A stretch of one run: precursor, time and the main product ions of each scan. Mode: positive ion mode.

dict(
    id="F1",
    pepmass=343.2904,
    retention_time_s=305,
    ions={
    95.069: 17,
    109.085: 15,
    129.066: 16,
    154.060: 15,
    173.054: 14,
    198.123: 20,
    214.094: 16,
    215.099: 17,
    240.227: 100,
    240.262: 20
}
)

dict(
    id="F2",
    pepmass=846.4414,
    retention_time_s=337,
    ions={
    119.075: 100,
    120.078: 15,
    135.071: 34,
    281.133: 22,
    314.816: 10,
    415.212: 98,
    416.213: 32,
    432.240: 16,
    437.193: 30,
    438.192: 13
}
)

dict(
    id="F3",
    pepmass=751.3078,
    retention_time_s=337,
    ions={
    203.986: 14,
    437.194: 100,
    438.191: 15,
    453.183: 16,
    455.197: 15,
    482.814: 19,
    522.727: 15,
    540.880: 16,
    551.066: 16,
    610.783: 21
}
)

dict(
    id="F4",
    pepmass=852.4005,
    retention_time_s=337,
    ions={
    193.041: 14,
    283.206: 15,
    335.103: 13,
    405.269: 13,
    416.207: 19,
    437.191: 100,
    438.108: 13,
    438.197: 24,
    492.676: 15,
    610.581: 14
}
)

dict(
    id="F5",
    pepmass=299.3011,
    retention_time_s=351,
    ions={
    97.981: 17,
    117.058: 16,
    154.070: 14,
    157.072: 14,
    233.130: 14,
    249.058: 15,
    257.075: 15,
    282.272: 100,
    283.219: 16,
    283.275: 41
}
)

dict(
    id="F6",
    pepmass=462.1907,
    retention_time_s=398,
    ions={
    107.072: 14,
    111.054: 14,
    163.139: 19,
    241.070: 16,
    271.163: 14,
    343.229: 19,
    347.201: 26,
    365.209: 100,
    366.210: 38,
    383.215: 17
}
)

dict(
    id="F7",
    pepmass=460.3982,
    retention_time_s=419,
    ions={
    103.023: 7,
    111.058: 7,
    116.058: 8,
    131.054: 8,
    144.094: 7,
    147.107: 13,
    164.916: 7,
    173.014: 7,
    345.835: 8,
    460.396: 100
}
)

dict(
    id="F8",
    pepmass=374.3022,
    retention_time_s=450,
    ions={
    89.027: 12,
    109.052: 15,
    109.089: 20,
    123.028: 14,
    123.071: 21,
    149.055: 13,
    179.135: 100,
    201.123: 14,
    225.156: 15,
    265.105: 12
}
)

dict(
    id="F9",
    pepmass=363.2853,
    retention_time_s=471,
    ions={
    105.018: 11,
    109.050: 11,
    110.053: 12,
    123.070: 19,
    135.065: 12,
    179.135: 100,
    191.077: 9,
    193.157: 10,
    259.115: 10,
    363.286: 12
}
)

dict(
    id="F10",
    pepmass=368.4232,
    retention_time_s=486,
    ions={
    86.052: 9,
    110.061: 12,
    140.075: 11,
    164.927: 10,
    255.083: 11,
    267.089: 14,
    274.143: 13,
    288.128: 10,
    324.322: 13,
    368.426: 100
}
)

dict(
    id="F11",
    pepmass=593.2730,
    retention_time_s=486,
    ions={
    136.072: 12,
    167.035: 11,
    213.106: 11,
    237.138: 11,
    425.226: 10,
    473.260: 11,
    489.253: 11,
    533.257: 25,
    534.249: 10,
    593.273: 100
}
)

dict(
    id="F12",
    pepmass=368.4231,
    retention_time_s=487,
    ions={
    160.096: 15,
    175.147: 11,
    239.123: 6,
    282.123: 15,
    313.280: 9,
    325.314: 13,
    368.423: 100
}
)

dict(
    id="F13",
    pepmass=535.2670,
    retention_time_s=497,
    ions={
    211.059: 8,
    405.221: 8,
    435.251: 10,
    447.222: 8,
    448.272: 8,
    507.274: 13,
    508.226: 8,
    515.247: 10,
    533.245: 12,
    535.267: 100
}
)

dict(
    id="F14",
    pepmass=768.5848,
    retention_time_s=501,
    ions={
    184.066: 100,
    367.791: 16,
    430.693: 18,
    445.248: 19,
    450.658: 25,
    470.835: 16,
    548.612: 16,
    554.638: 19,
    585.186: 16,
    608.566: 22
}
)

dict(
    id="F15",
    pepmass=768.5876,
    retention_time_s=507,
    ions={
    184.066: 100,
    312.775: 15,
    314.776: 16,
    372.731: 16,
    381.164: 13,
    459.257: 16,
    478.753: 14,
    486.672: 12,
    490.655: 15,
    550.610: 20
}
)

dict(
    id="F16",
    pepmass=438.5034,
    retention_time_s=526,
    ions={
    78.997: 13,
    125.050: 13,
    180.983: 10,
    211.083: 12,
    227.006: 11,
    242.278: 10,
    243.282: 10,
    337.089: 13,
    394.220: 11,
    438.502: 100
}
)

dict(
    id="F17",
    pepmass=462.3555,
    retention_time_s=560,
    ions={
    123.070: 49,
    165.159: 54,
    173.124: 59,
    200.146: 46,
    203.183: 58,
    254.277: 48,
    275.267: 57,
    324.999: 47,
    339.294: 54,
    367.285: 100
}
)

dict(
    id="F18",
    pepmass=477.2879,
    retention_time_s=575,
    ions={
    107.961: 40,
    125.012: 43,
    138.895: 40,
    142.135: 38,
    182.841: 40,
    184.882: 68,
    253.038: 100,
    279.259: 42,
    337.106: 40,
    475.315: 40
}
)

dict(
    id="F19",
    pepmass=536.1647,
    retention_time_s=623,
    ions={
    149.036: 38,
    167.046: 55,
    222.087: 30,
    281.045: 57,
    282.045: 30,
    282.271: 59,
    283.276: 42,
    299.056: 100,
    300.056: 65,
    344.973: 34
}
)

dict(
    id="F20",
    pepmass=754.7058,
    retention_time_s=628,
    ions={
    372.736: 35,
    374.733: 30,
    376.730: 31,
    428.702: 29,
    430.694: 100,
    432.691: 77,
    434.690: 80,
    486.658: 39,
    488.653: 68,
    490.651: 95
}
)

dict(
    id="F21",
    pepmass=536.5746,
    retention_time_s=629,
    ions={
    95.082: 12,
    206.898: 13,
    229.014: 12,
    229.038: 11,
    256.257: 22,
    282.272: 24,
    283.274: 15,
    284.287: 19,
    285.296: 16,
    536.574: 100
}
)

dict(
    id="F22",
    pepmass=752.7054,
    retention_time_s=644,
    ions={
    254.818: 50,
    256.820: 40,
    372.735: 30,
    428.697: 70,
    430.695: 51,
    432.691: 100,
    434.694: 45,
    486.656: 72,
    488.654: 61,
    490.650: 59
}
)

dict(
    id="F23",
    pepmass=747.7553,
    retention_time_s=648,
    ions={
    256.813: 31,
    370.738: 34,
    372.731: 100,
    374.737: 71,
    425.745: 35,
    427.734: 72,
    428.690: 65,
    428.731: 33,
    430.694: 52,
    432.692: 34
}
)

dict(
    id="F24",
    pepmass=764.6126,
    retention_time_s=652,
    ions={
    256.817: 52,
    370.739: 31,
    372.739: 28,
    374.736: 29,
    430.696: 45,
    432.692: 29,
    492.650: 37,
    548.612: 56,
    550.606: 100,
    552.603: 32
}
)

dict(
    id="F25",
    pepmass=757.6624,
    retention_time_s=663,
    ions={
    256.820: 46,
    372.730: 25,
    374.734: 30,
    428.698: 29,
    430.690: 60,
    432.695: 44,
    434.686: 44,
    488.651: 100,
    544.619: 45,
    548.612: 47
}
)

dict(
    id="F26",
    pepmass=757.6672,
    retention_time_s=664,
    ions={
    258.816: 28,
    374.741: 29,
    428.697: 61,
    430.698: 38,
    486.654: 34,
    488.655: 100,
    490.653: 90,
    492.651: 40,
    543.656: 31,
    546.620: 42
}
)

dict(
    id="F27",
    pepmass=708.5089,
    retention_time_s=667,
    ions={
    196.861: 11,
    495.262: 15,
    496.272: 10,
    551.325: 66,
    552.327: 28,
    607.387: 100,
    608.390: 14,
    609.399: 10,
    663.450: 39,
    664.455: 12
}
)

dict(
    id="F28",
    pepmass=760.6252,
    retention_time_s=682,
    ions={
    196.858: 34,
    256.817: 66,
    258.815: 47,
    372.734: 45,
    374.730: 50,
    430.698: 51,
    432.694: 54,
    544.615: 34,
    548.607: 100,
    550.609: 33
}
)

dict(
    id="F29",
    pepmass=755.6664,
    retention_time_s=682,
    ions={
    254.819: 63,
    256.814: 42,
    372.734: 47,
    428.696: 44,
    430.699: 73,
    432.692: 84,
    434.689: 100,
    486.665: 69,
    488.658: 61,
    637.279: 49
}
)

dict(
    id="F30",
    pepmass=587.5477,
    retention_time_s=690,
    ions={
    103.996: 12,
    130.150: 13,
    131.067: 11,
    162.990: 13,
    207.030: 18,
    256.813: 16,
    258.811: 21,
    409.144: 12,
    459.331: 12,
    587.553: 100
}
)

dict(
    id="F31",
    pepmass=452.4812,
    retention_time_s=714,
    ions={
    80.934: 20,
    103.993: 7,
    132.096: 10,
    228.227: 17,
    229.228: 7,
    242.858: 7,
    256.260: 8,
    383.220: 7,
    390.206: 7,
    452.482: 100
}
)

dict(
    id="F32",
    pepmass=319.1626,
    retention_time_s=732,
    ions={
    80.937: 18,
    160.072: 14,
    205.115: 13,
    213.105: 34,
    237.109: 14,
    238.108: 30,
    251.127: 12,
    261.106: 16,
    278.135: 18,
    319.165: 100
}
)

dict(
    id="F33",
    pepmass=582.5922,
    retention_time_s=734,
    ions={
    153.804: 14,
    208.946: 12,
    281.293: 26,
    282.276: 100,
    283.282: 14,
    299.304: 34,
    537.536: 13,
    538.535: 17,
    579.497: 16,
    580.501: 18
}
)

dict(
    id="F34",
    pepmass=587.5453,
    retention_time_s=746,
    ions={
    61.052: 14,
    159.812: 13,
    162.984: 15,
    169.027: 15,
    206.878: 14,
    229.113: 15,
    273.130: 14,
    421.239: 14,
    501.250: 14,
    587.541: 100
}
)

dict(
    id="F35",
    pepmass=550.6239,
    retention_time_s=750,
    ions={
    138.893: 22,
    147.007: 15,
    174.042: 15,
    188.050: 16,
    196.859: 28,
    256.263: 23,
    311.152: 16,
    342.154: 18,
    379.159: 16,
    550.631: 100
}
)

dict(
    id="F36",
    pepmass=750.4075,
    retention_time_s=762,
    ions={
    254.816: 21,
    372.735: 30,
    427.738: 21,
    428.694: 22,
    430.697: 34,
    434.695: 24,
    488.658: 23,
    709.383: 100,
    710.383: 36,
    711.374: 44
}
)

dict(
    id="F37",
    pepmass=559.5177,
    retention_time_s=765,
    ions={
    155.088: 13,
    168.113: 12,
    193.080: 11,
    200.856: 13,
    211.042: 11,
    274.134: 13,
    382.990: 15,
    387.231: 12,
    404.298: 12,
    559.516: 100
}
)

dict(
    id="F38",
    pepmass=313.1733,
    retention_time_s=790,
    ions={
    148.074: 57,
    172.079: 24,
    188.112: 24,
    189.108: 21,
    196.080: 24,
    200.106: 26,
    229.128: 22,
    230.133: 100,
    231.133: 20,
    254.136: 20
}
)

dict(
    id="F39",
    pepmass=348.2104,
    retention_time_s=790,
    ions={
    148.076: 32,
    165.106: 25,
    190.108: 24,
    206.135: 100,
    207.118: 37,
    229.167: 19,
    230.135: 77,
    231.113: 26,
    248.148: 55,
    307.243: 20
}
)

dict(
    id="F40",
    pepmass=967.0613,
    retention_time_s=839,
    ions={
    237.096: 12,
    275.082: 12,
    394.848: 12,
    562.930: 12,
    738.722: 11,
    855.352: 13,
    888.948: 14,
    922.009: 100,
    922.089: 12,
    923.011: 15
}
)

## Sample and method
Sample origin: Porites
Mass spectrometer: maXis
Study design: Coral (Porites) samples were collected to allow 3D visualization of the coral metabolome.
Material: coral tissue
Study: 3D Coral Metabolomics
Repository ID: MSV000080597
